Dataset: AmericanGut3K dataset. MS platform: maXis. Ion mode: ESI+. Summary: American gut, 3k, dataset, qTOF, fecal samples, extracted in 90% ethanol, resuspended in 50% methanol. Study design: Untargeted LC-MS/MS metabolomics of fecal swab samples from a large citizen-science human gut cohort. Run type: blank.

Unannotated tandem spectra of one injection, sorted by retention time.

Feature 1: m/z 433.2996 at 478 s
98.9846 195
119.0856 68
155.0178 80
191.1812 66
196.9751 81
197.0101 315
198.9924 123
199.9915 97
201.0036 75
213.0060 341
214.0081 66
214.9868 126
215.0163 150
217.0033 183
228.9980 457
230.0009 187
231.0182 321
232.9976 201
247.0125 538
248.0134 110
249.0052 102
281.1096 108
283.2635 173
311.2877 114
312.2971 95
323.2400 92
431.3468 92
433.2988 999

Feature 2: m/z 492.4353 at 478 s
83.0843 66
97.1032 67
111.0410 59
113.1350 43
137.0109 110
153.0042 91
155.0191 339
156.0269 42
171.0131 999
172.0123 60
173.0155 64
223.1133 186
239.1137 236
240.1099 75
311.3019 67
391.3006 109
392.3161 150
393.3052 59
441.3206 123
442.3217 49
454.3816 44
459.3296 83
461.4237 46
474.4647 77
475.3997 849
476.4059 454
489.3880 108
490.4328 47

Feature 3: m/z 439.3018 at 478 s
95.0908 272
107.0891 177
109.1075 201
127.0385 183
155.1794 171
162.0856 189
163.1139 219
171.0086 166
181.1409 213
197.1213 166
209.1490 195
215.1924 290
224.1653 213
230.9966 171
237.2159 231
247.2364 195
261.8913 183
267.2306 236
281.2404 189
303.0987 189
307.2160 183
377.3105 183
419.3845 378
420.3696 177
423.3434 177
423.4435 171
436.3073 236
439.3023 999

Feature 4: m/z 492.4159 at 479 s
95.0854 49
153.0031 78
155.0182 162
156.0170 45
171.0137 476
172.0120 97
173.0076 41
223.1188 136
239.1117 47
241.1166 64
311.2935 66
391.3047 102
392.2936 45
407.2999 83
459.3313 125
473.3816 74
474.3866 45
475.4001 999
476.4061 226
477.4054 108

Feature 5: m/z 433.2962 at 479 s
85.1041 57
98.9822 114
171.0139 77
173.0072 57
178.1248 45
194.9945 58
197.0119 374
198.0134 64
198.9905 197
200.0100 55
210.9929 43
213.0069 250
214.0040 58
214.9837 173
215.0079 83
215.0203 96
217.0005 92
229.0031 328
231.0177 173
232.0243 48
232.9969 165
233.9969 63
247.0136 376
248.0201 60
248.9921 63
267.0876 77
281.1045 144
433.2992 999

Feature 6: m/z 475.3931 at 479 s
81.0687 102
98.9827 95
129.0608 76
133.1042 93
136.0774 83
139.1508 122
140.0311 97
152.9951 78
154.0073 78
155.0184 171
167.0641 80
171.0151 999
173.0153 85
194.9895 73
195.1269 119
203.0840 112
213.0040 136
214.9871 107
228.9976 93
239.1163 183
244.7265 80
283.2636 129
311.2979 275
407.3040 110
433.2951 117
461.3980 117
473.3831 229
475.3959 585

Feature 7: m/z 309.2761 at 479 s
83.0868 714
85.0284 999
105.0678 535
113.0265 464
113.0526 428
121.0995 446
137.1322 286
139.1144 571
141.0925 553
151.1542 464
169.1247 500
170.0968 482
176.1461 660
194.1894 339
197.1152 518
209.1254 286
249.2548 714
280.3077 482
290.2663 607
291.9044 321
307.1693 446
307.2856 945

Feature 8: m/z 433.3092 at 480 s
98.9848 178
116.9928 109
119.0893 109
135.0799 103
171.0227 105
182.9950 117
194.9931 183
197.0119 816
198.9921 560
199.9957 140
213.0065 710
214.9880 380
215.0239 133
216.0176 113
217.0027 375
218.0018 164
229.0009 851
230.0013 273
231.0192 365
232.9969 406
247.0130 999
248.0150 103
267.0930 365
281.1053 297
301.0915 125
311.2928 207
431.3587 201
431.4101 107

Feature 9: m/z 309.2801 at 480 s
83.0875 111
84.0815 102
85.0286 111
85.1036 143
86.0324 102
99.0452 127
107.0852 94
111.1159 152
123.1198 127
125.0992 78
128.0632 94
155.0028 74
173.0043 123
181.0847 197
211.2408 111
231.2256 102
251.2243 86
254.2107 139
263.2273 94
266.2939 160
268.3003 94
269.2516 82
269.2909 213
290.2643 86
291.3040 94
297.9520 123
307.2799 147
309.2756 999

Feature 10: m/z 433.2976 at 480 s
98.9854 93
116.9956 48
119.0839 51
167.0574 43
196.9754 47
197.0102 119
198.0092 43
198.9931 88
213.0083 111
214.0086 45
214.9839 78
215.9809 34
217.0015 32
229.0030 136
231.0168 107
232.9984 100
247.0129 191
249.0100 32
268.0883 31
281.1019 84
282.1064 37
301.1016 41
311.2943 48
351.1774 37
431.2967 36
431.3405 51
431.3896 35
433.2983 999

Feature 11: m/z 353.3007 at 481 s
75.0262 80
77.0053 151
79.0234 93
83.0873 96
93.0372 123
95.0167 358
97.0988 49
111.0499 57
113.0276 84
117.0735 268
121.0678 71
131.0869 185
135.0843 82
147.0824 72
149.0988 103
155.1442 43
159.1207 44
313.2947 253
314.2942 79
329.2921 45
331.3022 999
332.3080 270
335.2754 41
349.3116 392
350.3151 104
351.3294 53

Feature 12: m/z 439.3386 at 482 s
83.0844 74
85.0997 64
93.0696 76
95.0881 81
123.0767 74
152.1537 81
156.1741 64
163.1079 62
175.1474 100
181.1584 59
184.1353 164
185.1536 74
187.1507 86
190.1516 62
203.1310 71
215.0987 100
239.2362 107
275.1508 64
283.2272 83
338.3065 69
361.3505 78
373.8054 71
390.2905 64
419.4149 62
423.2601 67
436.3155 74
437.3241 64
439.3399 999

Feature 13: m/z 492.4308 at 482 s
81.0696 51
121.0152 49
137.0084 107
141.0927 43
153.0068 82
155.0204 331
156.0206 54
171.0147 696
172.0158 69
173.0135 100
175.1439 48
223.0856 41
223.1191 79
239.1146 251
241.1124 51
311.2924 71
389.2884 42
391.3043 99
392.3009 45
393.3025 50
407.3055 41
459.3314 48
471.3470 69
473.3818 54
475.4002 999
476.4037 464
477.4019 169
478.3950 70

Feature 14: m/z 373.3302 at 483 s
82.0728 940
93.0549 793
95.0854 882
97.1028 823
103.0671 529
121.0848 617
132.0820 793
149.0763 647
165.0707 559
171.0143 940
178.1272 970
183.0998 735
190.0784 500
190.1266 588
247.0984 676
268.9794 588
287.2529 647
291.2664 793
312.2979 617
330.3271 999
333.2752 559
335.3128 647
354.3265 647
355.2594 559
355.3173 882
356.0616 705
358.2768 735
371.2069 735

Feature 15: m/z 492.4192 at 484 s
107.0864 42
119.0846 42
137.0078 63
139.0259 44
153.0024 60
155.0203 180
171.0130 691
172.0112 129
223.1171 222
239.1135 117
240.1182 46
391.3053 119
457.2959 44
459.3352 69
473.3859 61
474.3954 89
475.3978 999
476.4010 377
477.4030 84
478.4189 60

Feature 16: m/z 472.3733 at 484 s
85.1027 45
133.1034 59
153.0043 61
155.0186 416
162.1336 49
171.0144 999
172.0183 91
173.0122 46
179.0612 49
180.1757 50
221.1067 67
223.0595 41
223.1103 50
229.9996 46
232.9984 56
239.1142 238
247.0124 70
286.2299 42
304.2292 41
393.7575 46
407.2977 118
433.2946 129
435.2861 44
456.4214 58
469.3719 100
470.3802 79
470.4411 67
472.3688 214

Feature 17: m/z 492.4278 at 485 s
137.0076 51
153.0029 57
155.0182 154
171.0145 572
172.0144 148
173.0130 53
223.1161 119
239.1112 164
389.2924 43
391.3007 71
459.3295 74
473.3905 72
475.4007 999
476.4018 440
477.4000 198
489.3646 78
490.4514 49

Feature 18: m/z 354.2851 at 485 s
75.0269 177
77.0060 182
79.0213 142
93.0366 205
95.0153 114
97.0432 92
99.0679 70
107.0527 107
109.0702 77
111.0469 125
117.0740 553
131.0891 311
135.0824 66
145.1029 63
147.0840 278
149.0988 230
155.1045 63
159.1221 100
163.1154 100
167.1126 87
195.2022 70
207.1614 66
313.2861 383
331.3022 999
332.3065 450
349.3114 514
350.3125 72
351.3163 74

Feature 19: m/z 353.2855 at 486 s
75.0267 158
77.0058 84
93.0376 60
95.0163 265
97.1009 59
107.0521 55
109.1029 53
113.0251 87
115.0573 57
117.0727 274
131.0890 135
135.0816 101
145.1042 54
147.0836 127
149.0986 146
161.1008 43
163.1151 52
223.1648 46
247.2061 45
295.2817 44
311.2841 50
313.2914 307
314.2939 57
331.3043 999
332.3096 176
349.3178 325
351.3232 48
353.2812 177

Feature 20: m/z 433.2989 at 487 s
98.9836 100
194.9966 90
197.0089 251
198.0115 133
198.9911 79
210.9937 92
213.0062 251
214.0083 107
214.9853 321
215.9915 66
217.0031 145
229.0007 349
230.0018 70
231.0180 160
232.9949 238
247.0121 415
248.0117 135
249.0132 147
267.0897 142
281.1050 52
283.0806 67
283.1090 58
311.2968 353
312.3013 62
349.2074 52
417.3256 60
417.3552 51
433.2990 999

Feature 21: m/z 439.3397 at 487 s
81.0716 80
87.0445 39
98.9875 65
125.0997 38
148.0789 45
179.0236 42
184.1342 79
227.0267 36
238.2119 42
276.2082 35
279.2646 58
282.9199 46
303.3231 49
304.3100 39
313.2953 44
320.3021 60
333.2316 41
380.3250 52
395.4092 45
419.3853 49
421.3491 45
422.3014 55
422.8146 39
436.2970 66
437.1761 62
437.2287 107
437.3732 46
439.3391 999

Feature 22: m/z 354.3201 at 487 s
75.0271 72
77.0072 129
79.0191 44
93.0363 64
95.0160 248
113.0256 62
117.0756 87
131.0894 122
147.0852 80
149.1008 164
313.2924 281
314.2910 55
331.3043 999
332.3071 243
333.3058 100
349.3132 338
354.3197 516

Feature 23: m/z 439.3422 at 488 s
98.9855 52
99.0806 90
109.1012 138
119.0925 60
139.1086 54
149.0945 71
151.9471 54
153.0043 64
155.1054 99
165.0877 65
169.0399 80
183.2112 62
187.0426 75
237.1394 52
242.1604 52
265.2126 54
271.2544 62
317.3063 60
331.2801 60
333.3131 64
357.7422 65
405.3737 71
420.3613 58
421.3708 88
436.3763 65
437.3366 118
437.4060 52
439.3385 999

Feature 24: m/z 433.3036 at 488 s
98.9846 122
167.0551 56
182.9960 49
194.9988 59
197.0110 170
198.0109 39
198.9950 95
199.9897 53
213.0074 361
214.0089 59
214.9872 175
215.0239 51
216.9984 128
229.0024 254
231.0149 158
232.9986 172
233.9991 60
247.0105 314
248.0164 40
248.9884 42
267.0927 54
281.1007 74
283.0879 41
284.0854 37
301.0977 36
311.2968 192
431.3865 36
433.2978 999

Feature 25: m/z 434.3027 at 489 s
98.9848 122
182.9937 189
194.9936 158
196.9769 120
197.0124 898
198.9906 314
212.9751 130
213.0062 999
214.0024 140
214.9864 314
215.0235 195
215.9855 194
216.9994 400
229.0013 664
230.0030 101
231.0147 403
232.9979 719
247.0106 880
248.0104 207
249.0057 187
267.0897 202
268.0893 171
281.1106 166
301.1013 172
311.2981 413
417.3584 101
432.3817 103
434.2968 841

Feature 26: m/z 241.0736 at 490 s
83.0856 683
97.0987 515
109.1096 221
135.0988 284
139.1429 294
167.1044 221
208.1372 242
223.0648 337
225.0445 999
227.0181 305
231.0474 189

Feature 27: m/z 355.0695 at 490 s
76.0288 52
77.0067 104
79.0215 83
93.0363 53
95.0140 100
113.0276 105
117.0747 63
118.0748 46
131.0865 151
147.0812 79
149.1001 44
153.1619 42
191.1540 45
285.0110 73
313.2943 300
314.2926 85
315.2957 52
331.3025 999
332.3052 177
333.3018 103
349.3131 366
350.3108 97
353.2895 99
355.0715 235

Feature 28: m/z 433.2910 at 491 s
98.9835 206
167.0538 107
194.9947 197
196.9764 165
197.0105 512
198.0132 380
198.9919 356
213.0050 999
214.0051 113
214.9901 331
215.9885 175
217.0028 193
218.0007 122
229.0016 942
229.9996 113
231.0140 496
232.9958 464
233.9947 158
247.0113 808
248.9939 238
267.0855 229
281.1057 376
283.0864 268
297.1066 107
311.2960 166
312.2937 102
351.1936 175
431.3637 159

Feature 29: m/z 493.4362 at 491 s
81.0697 80
121.0134 49
125.1008 54
137.0113 49
139.0323 46
149.1348 42
153.0057 81
155.0233 81
156.0179 93
157.0104 82
171.0136 778
172.0156 241
173.0119 187
189.0214 79
223.1177 173
224.1199 53
225.1007 66
239.1134 126
391.3028 207
457.3691 48
473.3947 62
475.3991 999
476.3977 356
477.4013 247
478.3998 94
491.2953 84
491.4073 63
491.4699 55

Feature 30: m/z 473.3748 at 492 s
137.0055 60
141.0894 57
142.0740 58
153.0020 213
155.0215 121
156.0191 106
157.1108 62
171.0162 999
172.0140 125
173.0112 94
199.0009 73
223.1218 65
223.1515 57
229.0074 97
239.1140 318
247.0109 65
281.1010 105
311.3008 134
370.2520 57
389.2864 68
391.3060 91
407.3043 208
433.2972 259
443.3420 73
470.3976 67
471.3622 215
471.3994 129
473.3697 170
